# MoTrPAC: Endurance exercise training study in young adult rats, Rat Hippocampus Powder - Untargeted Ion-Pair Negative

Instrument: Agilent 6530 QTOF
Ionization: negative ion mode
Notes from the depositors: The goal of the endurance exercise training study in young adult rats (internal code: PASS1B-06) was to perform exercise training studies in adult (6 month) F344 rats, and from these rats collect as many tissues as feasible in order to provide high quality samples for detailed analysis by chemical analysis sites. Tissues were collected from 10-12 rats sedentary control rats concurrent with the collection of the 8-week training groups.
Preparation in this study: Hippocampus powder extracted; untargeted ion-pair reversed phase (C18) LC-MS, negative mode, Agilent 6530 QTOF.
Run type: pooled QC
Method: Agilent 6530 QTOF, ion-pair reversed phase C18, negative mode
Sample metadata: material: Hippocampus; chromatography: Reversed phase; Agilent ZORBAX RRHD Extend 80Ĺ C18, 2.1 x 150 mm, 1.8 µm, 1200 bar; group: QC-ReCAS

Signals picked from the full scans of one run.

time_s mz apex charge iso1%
887 568.359 1.1e3 - -
887 914.272 1.1e3 - -
887 744.318 9.5e2 - -
887 558.298 9.5e2 - -
887 1026.013 7.0e2 - -
887 1048.012 6.8e2 - -
887 967.462 6.2e2 - -
888 829.293 1.8e3 1 62
888 522.302 1.5e3 1 41
888 497.316 1.5e3 - -
888 475.328 1.5e3 - -
888 844.316 1.2e3 - -
888 495.299 1.0e3 - -
888 999.251 9.5e2 - -
888 467.314 9.1e2 - -
888 554.345 7.4e2 - -
888 1170.026 7.4e2 - -
888 955.997 6.1e2 - -
888 1099.247 6.0e2 - -
889 822.611 2.0e3 - -
889 1006.013 1.5e3 1 51
889 531.273 1.3e3 - -
889 605.244 1.3e3 - -
889 759.339 1.2e3 1 55
889 637.359 1.2e3 - -
889 659.343 1.2e3 - -
889 558.430 1.1e3 - -
889 574.167 9.7e2 - -
889 1196.024 7.5e2 - -
889 662.333 7.3e2 - -
889 1082.020 6.9e2 - -
889 1169.202 6.2e2 - -
889 1138.012 5.8e2 - -
890 667.624 1.8e3 - -
890 1013.268 1.6e3 - -
890 493.338 1.6e3 - -
890 492.164 1.4e3 - -
890 921.029 1.2e3 1 79
890 1183.222 1.2e3 - -
890 1174.016 1.0e3 - -
890 811.599 1.0e3 - -
890 621.395 9.9e2 - -
890 806.630 9.9e2 - -
890 450.264 9.4e2 - -
890 1142.016 8.3e2 - -
890 1044.015 8.2e2 - -
890 694.233 8.2e2 - -
890 1092.007 7.9e2 - -
890 903.479 6.9e2 - -
890 883.619 6.8e2 1 77
890 1042.022 6.4e2 - -
890 667.088 5.9e2 - -
890 1131.257 5.7e2 - -
891 826.470 2.3e3 - -
891 557.384 2.2e3 - -
891 507.273 2.2e3 - -
891 928.290 2.1e3 1 56
891 848.452 1.7e3 1 71
891 640.285 1.6e3 - -
891 489.191 1.5e3 - -
891 818.501 1.4e3 - -
891 933.430 1.3e3 - -
891 491.323 1.1e3 - -
891 386.238 1.1e3 - -
891 490.194 9.3e2 - -
891 592.255 7.1e2 - -
891 853.592 6.7e2 - -
891 1112.022 6.5e2 - -
891 1188.363 6.3e2 - -
892 823.614 1.4e3 - -
892 751.076 1.3e3 1 47
892 225.186 9.7e2 - -
892 738.278 9.2e2 - -
892 1018.406 8.7e2 1 59
892 637.308 6.8e2 - -
892 980.192 6.4e2 - -
892 845.312 6.1e2 - -
892 725.263 5.9e2 - -
893 674.362 1.5e3 - -
893 1014.469 1.0e3 - -
893 584.347 9.0e2 - -
893 468.287 7.9e2 - -
893 669.296 7.7e2 - -
894 1174.962 2.3e3 - -
894 929.494 2.0e3 1 44
894 666.097 1.9e3 - -
894 1098.243 1.8e3 - -
894 1184.428 1.2e3 - -
894 852.584 1.1e3 - -
894 732.620 1.1e3 - -
894 1184.227 7.6e2 - -
894 571.193 7.2e2 - -
894 1178.022 7.0e2 - -
895 570.324 2.3e3 - -
895 892.517 1.9e3 - -
895 799.275 1.5e3 - -
895 435.209 1.3e3 - -
895 542.304 1.1e3 - -
895 810.238 8.1e2 - -
895 977.497 8.0e2 - -
896 609.256 1.5e3 - -
896 925.164 1.2e3 1 35
896 711.327 1.1e3 - -
896 728.647 1.0e3 - -
896 969.232 1.0e3 - -
896 788.614 8.8e2 - -
896 469.029 7.6e2 - -
896 1136.020 7.3e2 - -
896 701.348 6.7e2 - -
896 1088.013 5.8e2 - -
897 755.210 2.1e3 1 48
897 1038.471 2.0e3 - -
897 840.189 1.9e3 - -
897 1010.141 1.2e3 - -
897 884.251 1.1e3 - -
897 1095.118 1.0e3 - -
897 644.343 8.9e2 - -
897 1067.610 8.0e2 - -
897 482.348 7.3e2 - -
898 1128.585 1.9e3 - -
898 769.327 1.6e3 - -
898 279.233 1.5e3 - -
898 1123.447 1.4e3 - -
898 1071.488 1.3e3 - -
898 611.271 1.2e3 - -
898 766.349 1.2e3 - -
898 1172.648 1.1e3 1 58
898 857.275 9.9e2 1 58
898 1145.675 9.5e2 - -
898 1180.092 9.1e2 - -
898 112.986 7.7e2 - -
898 656.268 7.1e2 - -
898 939.278 7.1e2 - -
898 567.329 6.1e2 - -
898 1054.210 5.7e2 - -
899 772.302 1.5e3 - -
899 854.499 1.1e3 - -
899 854.303 1.1e3 - -
899 357.204 7.4e2 - -
899 417.243 6.7e2 - -
899 727.375 5.7e2 - -
900 1104.588 1.7e3 1 46
900 677.403 7.3e2 - -
900 967.507 6.7e2 - -
900 798.241 6.5e2 - -
900 551.322 6.0e2 - -
901 1121.680 2.3e3 1 68
901 840.486 1.1e3 - -
901 830.501 1.0e3 1 69
901 995.611 8.7e2 1 65
901 806.625 8.4e2 - -
901 1047.484 7.8e2 - -
902 745.327 2.3e3 1 40
902 1097.679 1.8e3 1 65
902 504.310 1.7e3 - -
902 742.352 1.5e3 - -
902 561.256 1.3e3 - -
902 794.534 1.1e3 1 54
902 585.349 1.1e3 - -
902 918.252 1.1e3 - -
902 833.280 1.0e3 - -
902 827.329 9.2e2 - -
902 1029.490 8.8e2 - -
902 1062.636 8.6e2 - -
902 1104.009 8.4e2 - -
902 1189.563 7.4e2 - -
902 506.180 7.3e2 - -
902 622.331 7.1e2 - -
902 1182.655 7.1e2 1 91
902 503.205 6.5e2 - -
903 362.237 2.4e3 - -
903 748.304 1.9e3 1 44
903 882.541 1.8e3 1 66
903 337.204 1.3e3 - -
903 564.335 1.3e3 - -
903 771.536 1.2e3 - -
903 830.303 1.0e3 1 54
903 790.589 8.1e2 - -
903 148.970 6.8e2 - -
903 571.397 5.9e2 - -
904 769.375 9.9e2 - -
904 1113.467 9.7e2 1 51
904 141.018 9.3e2 - -
904 869.563 8.0e2 - -
904 519.366 7.8e2 - -
904 855.507 7.4e2 - -
905 594.132 2.1e3 - -
905 975.496 1.5e3 - -
905 887.498 1.4e3 1 66
905 682.286 1.2e3 - -
905 1028.487 1.0e3 - -
905 251.201 8.3e2 - -
905 824.601 7.8e2 - -
906 526.294 2.3e3 1 29
906 566.342 8.8e2 - -
906 526.459 7.1e2 - -
907 628.362 2.1e3 - -
907 1076.652 1.8e3 1 72
907 1161.628 1.3e3 1 59
907 934.045 1.1e3 - -
907 425.181 8.8e2 - -
907 868.062 8.3e2 2 114
907 402.296 7.9e2 - -
907 716.317 7.8e2 - -
907 883.616 7.6e2 - -
907 882.530 7.6e2 - -
908 884.541 5.9e2 - -
909 679.110 2.2e3 1 32
909 559.323 2.0e3 - -
909 764.088 1.8e3 - -
909 573.423 1.6e3 - -
909 421.203 1.5e3 - -
909 1019.020 1.3e3 - -
909 1122.996 1.2e3 - -
909 569.324 1.2e3 - -
909 607.260 1.1e3 - -
909 1103.998 8.9e2 - -
909 919.508 7.3e2 - -
909 708.406 6.5e2 - -
910 849.066 1.5e3 - -
910 381.231 1.2e3 - -
910 1038.019 1.1e3 - -
910 367.230 8.5e2 - -
910 1188.976 7.5e2 - -
911 556.981 1.2e3 - -
911 953.041 7.5e2 - -
912 465.224 1.8e3 1 27
912 820.544 1.4e3 1 61
912 425.257 1.2e3 - -
912 486.876 1.1e3 - -
912 669.628 9.3e2 - -
912 483.127 7.8e2 - -
912 656.366 7.4e2 - -
912 399.322 6.0e2 - -
913 468.198 2.4e3 - -
913 692.315 1.7e3 - -
913 716.258 1.5e3 - -
913 568.317 1.3e3 - -
913 547.226 1.1e3 - -
913 547.299 9.0e2 - -
913 1008.220 9.0e2 - -
913 551.325 9.0e2 - -
913 924.379 8.3e2 - -
913 862.265 8.0e2 - -
913 132.924 8.0e2 - -
913 713.396 6.9e2 - -
913 1141.143 6.6e2 - -
913 652.382 6.3e2 - -
913 498.316 5.9e2 - -
913 1178.172 5.5e2 - -
914 687.384 2.4e3 - -
914 684.411 1.8e3 - -
914 753.290 1.8e3 1 37
914 801.236 1.6e3 - -
914 886.211 1.4e3 - -
914 719.277 1.4e3 - -
914 971.186 1.3e3 - -
914 760.427 1.2e3 1 70
914 804.251 1.2e3 - -
914 947.241 1.2e3 - -
914 889.230 1.1e3 - -
914 327.196 9.6e2 - -
914 1059.187 6.9e2 - -
914 1117.203 6.2e2 - -
915 668.313 2.3e3 - -
915 481.330 2.1e3 - -
915 549.321 1.7e3 - -
915 469.283 1.6e3 - -
915 822.566 1.6e3 - -
915 923.246 1.1e3 - -
915 566.501 9.4e2 - -
915 545.283 9.1e2 - -
915 550.318 8.1e2 - -
915 599.475 7.7e2 - -
915 720.408 5.9e2 - -
916 526.201 2.4e3 - -
916 659.427 1.9e3 - -
916 622.234 1.8e3 - -
916 523.227 1.8e3 - -
916 447.173 1.7e3 - -
916 707.213 1.7e3 - -
916 529.176 1.3e3 - -
916 528.317 1.2e3 - -
916 663.404 1.2e3 - -
916 611.177 1.1e3 - -
916 148.971 1.0e3 - -
916 1102.668 1.0e3 - -
916 881.528 9.3e2 - -
916 551.409 8.8e2 - -
916 513.310 8.6e2 - -
916 744.406 8.4e2 - -
916 1022.671 8.2e2 - -
916 741.430 7.3e2 - -
916 1129.627 7.0e2 - -
916 1041.635 6.8e2 - -
917 1032.588 1.8e3 1 50
917 942.504 1.8e3 - -
917 939.529 1.6e3 1 71
917 528.474 1.6e3 1 53
917 534.283 1.3e3 - -
917 1024.500 1.2e3 1 48
917 1019.648 1.2e3 1 71
917 459.128 1.1e3 - -
917 970.134 9.5e2 - -
917 691.407 8.6e2 - -
917 1027.485 8.3e2 - -
917 1004.337 7.9e2 - -
917 945.843 7.6e2 - -
917 1044.652 7.5e2 - -
917 976.260 6.3e2 - -
917 531.412 5.7e2 - -
917 630.515 5.5e2 - -
918 609.410 2.4e3 1 40
918 612.384 1.9e3 1 34
918 473.211 1.4e3 - -
918 530.303 1.2e3 - -
918 505.427 1.1e3 - -
918 112.986 1.1e3 - -
918 1022.736 1.0e3 - -
918 397.156 8.3e2 - -
918 1118.571 8.0e2 - -
918 979.235 7.5e2 - -
918 592.297 6.7e2 - -
918 696.659 5.7e2 - -
919 718.352 2.3e3 1 44
919 394.182 2.2e3 - -
919 806.304 1.8e3 - -
919 1131.683 1.6e3 1 41
919 889.514 1.4e3 - -
919 753.384 1.1e3 - -
919 783.392 7.3e2 - -
919 598.364 6.8e2 - -
919 904.558 5.9e2 - -
920 809.279 2.1e3 1 50
920 820.520 1.6e3 - -
920 803.329 1.4e3 - -
920 894.256 1.3e3 - -
920 785.410 1.2e3 - -
920 476.185 1.1e3 - -
920 892.489 1.1e3 - -
920 792.482 1.0e3 - -
920 800.358 8.4e2 - -
920 973.281 6.1e2 - -
920 351.221 5.8e2 - -
921 1045.666 1.9e3 1 49
921 806.501 1.4e3 - -
921 1152.627 1.2e3 1 69
921 546.298 8.3e2 - -
921 905.500 6.5e2 - -
921 891.488 6.4e2 - -
921 885.332 6.1e2 - -
921 982.669 5.8e2 - -
921 605.231 5.7e2 - -
921 664.379 5.5e2 - -
922 1023.486 1.5e3 - -
922 484.365 1.5e3 - -
922 1067.647 1.2e3 - -
922 891.280 8.9e2 - -
922 468.283 7.3e2 - -
923 648.251 1.3e3 - -
923 827.248 1.0e3 - -
923 1058.607 9.8e2 - -
923 742.274 8.5e2 - -
923 888.304 8.4e2 - -
923 1082.182 7.0e2 - -
924 553.423 2.0e3 - -
924 481.426 1.8e3 - -
924 733.227 8.5e2 - -
924 1073.137 8.5e2 - -
924 912.228 8.5e2 - -
924 715.368 7.5e2 - -
924 581.481 6.9e2 - -
924 761.575 6.5e2 - -
925 503.409 1.9e3 - -
925 1024.754 1.8e3 - -
925 915.532 1.6e3 1 84
925 1104.684 1.6e3 1 57
925 528.308 1.3e3 - -
925 921.848 1.3e3 1 59
925 918.506 1.3e3 - -
925 1075.695 1.2e3 - -
925 585.409 1.2e3 - -
925 750.316 1.1e3 - -
925 678.399 9.3e2 - -
925 818.204 8.9e2 - -
925 1189.659 8.7e2 - -
926 505.175 2.3e3 - -
926 696.404 2.3e3 - -
926 499.225 2.3e3 - -
926 856.567 2.2e3 1 66
926 435.128 1.3e3 - -
926 693.428 1.3e3 - -
926 669.182 1.1e3 - -
926 508.149 1.1e3 - -
926 941.546 1.1e3 - -
926 666.206 8.5e2 - -
926 506.329 8.5e2 - -
926 888.634 6.1e2 - -
927 933.557 1.9e3 - -
927 584.204 1.8e3 - -
